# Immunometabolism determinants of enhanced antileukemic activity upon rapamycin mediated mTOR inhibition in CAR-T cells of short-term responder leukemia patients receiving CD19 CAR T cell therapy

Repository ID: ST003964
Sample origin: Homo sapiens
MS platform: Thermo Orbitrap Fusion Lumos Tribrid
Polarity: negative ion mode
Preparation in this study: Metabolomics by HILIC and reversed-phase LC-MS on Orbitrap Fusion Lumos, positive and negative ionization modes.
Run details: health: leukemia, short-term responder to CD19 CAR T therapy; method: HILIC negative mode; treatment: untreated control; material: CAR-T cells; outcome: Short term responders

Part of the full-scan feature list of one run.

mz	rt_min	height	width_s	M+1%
743.5252	4.18	1.3e5	57	-
88.0142	4.18	5.2e4	6	-
341.1793	4.18	4.5e4	77	-
194.9059	4.19	8.7e4	55	-
761.5355	4.19	7.6e4	39	53
116.9237	4.20	6.4e4	8	-
337.3114	4.20	4.8e4	62	-
114.9205	4.21	5.8e4	7	-
130.9573	4.22	4.4e4	59	-
88.0148	4.23	5.5e4	9	-
157.1235	4.24	5.0e4	154	-
180.0421	4.25	6.2e4	66	-
229.1083	4.25	5.2e4	236	-
158.9465	4.26	8.0e4	15	-
316.8903	4.26	5.3e4	65	-
80.9652	4.27	9.1e4	76	-
258.8643	4.27	4.9e4	67	-
114.9205	4.28	4.8e4	2	-
211.0589	4.29	6.3e4	39	-
112.9932	4.30	4.4e4	11	-
288.0096	4.31	7.3e4	14	-
212.0023	4.31	5.5e4	78	-
170.9969	4.31	5.2e4	21	-
111.0452	4.31	4.6e4	240	-
291.9699	4.31	4.4e4	22	-
182.9972	4.31	4.3e4	15	-
110.9758	4.32	4.6e4	34	-
405.2682	4.32	4.4e4	91	-
271.1915	4.32	4.2e4	51	-
204.0870	4.33	1.3e5	69	-
372.9720	4.33	4.4e4	66	-
243.1796	4.33	4.1e4	37	-
281.0893	4.34	1.0e5	16	-
208.9843	4.36	4.1e4	22	-
158.9422	4.37	7.3e4	6	-
257.0780	4.38	6.9e4	14	-
207.0615	4.38	4.3e4	49	-
135.9710	4.40	1.1e5	194	-
165.0556	4.40	6.8e4	86	-
287.9698	4.40	5.8e4	5	-
